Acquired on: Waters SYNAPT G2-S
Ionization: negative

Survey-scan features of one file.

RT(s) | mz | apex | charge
707 | 411.349 | 1.9e2 | -
708 | 485.279 | 9.1e2 | -
708 | 349.002 | 2.4e2 | -
708 | 264.934 | 2.1e2 | -
709 | 640.626 | 3.0e2 | 1
709 | 153.020 | 1.9e2 | -
709 | 353.036 | 1.7e2 | -
710 | 130.040 | 4.1e2 | -
710 | 228.979 | 2.7e2 | -
712 | 567.021 | 2.5e2 | -
713 | 529.304 | 5.1e2 | 1
713 | 323.192 | 2.0e2 | -
713 | 369.128 | 1.8e2 | -
714 | 106.040 | 4.2e2 | -
714 | 573.334 | 4.1e2 | -
714 | 333.135 | 1.6e2 | -
716 | 367.216 | 6.9e2 | 1
716 | 183.012 | 6.2e2 | -
716 | 245.012 | 2.3e2 | -
716 | 525.037 | 2.3e2 | -
716 | 837.587 | 1.8e2 | -
716 | 134.037 | 1.7e2 | -
717 | 314.168 | 2.9e2 | -
717 | 133.051 | 2.6e2 | -
717 | 411.094 | 1.9e2 | -
718 | 422.982 | 4.2e2 | -
718 | 395.131 | 2.9e2 | -
719 | 379.156 | 1.1e3 | 1
719 | 321.210 | 3.2e2 | -
719 | 323.168 | 3.0e2 | -
720 | 205.966 | 4.7e2 | -
720 | 417.182 | 4.2e2 | -
720 | 218.987 | 3.1e2 | -
720 | 183.951 | 3.0e2 | -
720 | 149.994 | 1.8e2 | -
721 | 147.067 | 2.8e2 | -
721 | 143.035 | 1.6e2 | -
722 | 134.895 | 2.8e2 | -
722 | 135.045 | 1.7e2 | -
723 | 417.185 | 3.4e2 | -
723 | 172.062 | 1.8e2 | -
723 | 483.278 | 1.7e2 | -
724 | 333.139 | 2.2e2 | -
724 | 465.303 | 1.8e2 | -
725 | 595.287 | 2.0e2 | -
725 | 201.990 | 1.7e2 | -
727 | 411.242 | 5.3e2 | -
727 | 120.056 | 2.8e2 | -
727 | 301.158 | 2.6e2 | -
727 | 133.030 | 2.5e2 | -
727 | 308.198 | 2.4e2 | -
727 | 441.249 | 1.8e2 | -
727 | 269.046 | 1.6e2 | -
728 | 483.274 | 4.1e2 | -
728 | 405.194 | 3.4e2 | -
728 | 266.152 | 3.0e2 | -
729 | 172.062 | 2.2e2 | -
729 | 129.976 | 1.7e2 | -
730 | 298.947 | 1.6e2 | -
731 | 307.195 | 1.2e3 | -
731 | 151.012 | 4.4e2 | -
731 | 224.962 | 2.5e2 | -
731 | 525.032 | 2.5e2 | -
731 | 171.957 | 2.0e2 | -
731 | 179.950 | 1.9e2 | -
732 | 205.013 | 3.6e2 | -
732 | 157.052 | 2.1e2 | -
733 | 103.015 | 2.2e2 | -
734 | 228.980 | 3.0e2 | -
734 | 124.051 | 2.2e2 | -
734 | 695.545 | 2.0e2 | -
734 | 377.246 | 1.8e2 | -
735 | 567.020 | 1.8e2 | -
736 | 187.007 | 2.2e2 | -
736 | 391.226 | 2.2e2 | -
736 | 455.268 | 1.9e2 | -
740 | 232.975 | 3.2e2 | -
740 | 187.099 | 3.0e2 | -
740 | 205.977 | 1.9e2 | -
741 | 985.612 | 2.0e2 | -
742 | 178.050 | 2.7e2 | -
742 | 195.038 | 1.7e2 | -
742 | 141.923 | 1.7e2 | -
742 | 264.933 | 1.6e2 | -
743 | 193.087 | 2.6e2 | -
743 | 192.981 | 1.9e2 | -
743 | 122.034 | 1.8e2 | -
744 | 381.232 | 2.6e3 | 1
746 | 382.234 | 3.9e2 | -
747 | 465.304 | 3.8e2 | -
747 | 209.029 | 1.8e2 | -
747 | 213.977 | 1.7e2 | -
748 | 134.036 | 2.3e2 | -
748 | 200.994 | 2.3e2 | -
750 | 531.065 | 1.9e2 | -
750 | 149.994 | 1.6e2 | -
751 | 183.011 | 3.4e2 | -
751 | 353.034 | 3.3e2 | -
752 | 224.961 | 1.9e2 | -
752 | 133.051 | 1.7e2 | -
753 | 327.191 | 4.3e2 | -
753 | 381.173 | 2.4e2 | -
753 | 172.062 | 2.1e2 | -
753 | 228.010 | 2.1e2 | -
753 | 260.985 | 2.0e2 | -
753 | 141.938 | 1.7e2 | -
754 | 409.145 | 2.0e2 | -
755 | 425.363 | 6.8e2 | -
755 | 349.001 | 2.2e2 | -
756 | 383.188 | 3.9e2 | -
757 | 529.064 | 1.0e3 | -
757 | 168.988 | 3.6e2 | -
757 | 294.181 | 2.8e2 | -
757 | 208.988 | 2.7e2 | -
757 | 423.983 | 1.7e2 | -
758 | 322.045 | 2.5e2 | -
758 | 555.047 | 1.8e2 | -
759 | 425.257 | 1.1e3 | 1
759 | 106.040 | 4.3e2 | -
759 | 351.220 | 4.1e2 | 1
760 | 465.305 | 2.8e2 | -
760 | 431.196 | 2.5e2 | -
760 | 205.978 | 2.2e2 | -
760 | 124.945 | 1.9e2 | -
760 | 116.025 | 1.8e2 | -
762 | 393.171 | 8.6e2 | 1
762 | 415.225 | 5.7e2 | -
762 | 438.977 | 2.2e2 | -
762 | 209.028 | 2.0e2 | -
763 | 321.210 | 1.7e3 | 1
763 | 320.936 | 1.9e2 | -
763 | 181.021 | 1.7e2 | -
763 | 310.179 | 1.6e2 | -
765 | 595.288 | 1.9e2 | -
765 | 198.945 | 1.9e2 | -
766 | 180.973 | 2.3e2 | -
766 | 416.228 | 2.2e2 | -
766 | 286.985 | 1.9e2 | -
766 | 441.252 | 1.8e2 | -
767 | 200.997 | 2.5e2 | -
768 | 168.002 | 2.7e2 | -
768 | 341.143 | 1.7e2 | -
769 | 469.282 | 4.1e2 | -
769 | 193.085 | 1.7e2 | -
770 | 381.233 | 2.7e2 | -
770 | 125.928 | 2.6e2 | -
770 | 440.953 | 2.5e2 | -
770 | 327.127 | 2.0e2 | -
770 | 279.233 | 1.7e2 | -
771 | 337.035 | 2.7e2 | -
772 | 439.963 | 2.1e2 | -
772 | 157.012 | 1.8e2 | -
772 | 264.934 | 1.7e2 | -
774 | 551.049 | 3.1e2 | -
774 | 212.986 | 2.4e2 | -
775 | 335.225 | 3.1e2 | -
775 | 312.173 | 2.5e2 | -
775 | 197.950 | 2.0e2 | -
775 | 294.183 | 1.7e2 | -
776 | 130.040 | 3.8e2 | -
776 | 131.036 | 3.1e2 | -
776 | 260.986 | 2.4e2 | -
776 | 213.015 | 1.8e2 | -
777 | 362.237 | 2.7e2 | -
777 | 135.044 | 1.6e2 | -
778 | 349.205 | 3.7e2 | -
778 | 530.067 | 3.4e2 | -
780 | 356.160 | 2.3e2 | -
780 | 395.245 | 1.9e2 | -
781 | 353.200 | 3.5e2 | -
781 | 395.249 | 2.4e2 | -
781 | 180.972 | 2.2e2 | -
781 | 433.235 | 1.7e2 | -
783 | 172.062 | 1.8e2 | -
783 | 171.957 | 1.7e2 | -
784 | 439.378 | 4.2e2 | -
786 | 133.051 | 1.9e2 | -
786 | 484.275 | 1.8e2 | -
787 | 189.039 | 7.6e2 | -
788 | 349.003 | 2.4e2 | -
789 | 209.080 | 3.1e2 | -
789 | 187.097 | 2.9e2 | -
789 | 195.039 | 1.7e2 | -
791 | 481.424 | 3.2e2 | -
791 | 157.051 | 2.4e2 | -
792 | 383.079 | 2.3e2 | -
792 | 341.141 | 1.6e2 | -
793 | 337.205 | 3.0e2 | -
794 | 125.928 | 2.5e2 | -
794 | 294.183 | 2.2e2 | -
794 | 140.983 | 1.6e2 | -
795 | 267.143 | 1.8e2 | -
796 | 168.003 | 4.4e2 | -
796 | 397.224 | 3.4e2 | -
796 | 381.230 | 1.7e2 | -
798 | 483.273 | 5.9e2 | -
798 | 365.237 | 4.3e2 | -
798 | 218.985 | 3.9e2 | -
798 | 144.923 | 3.5e2 | -
798 | 279.162 | 2.9e2 | -
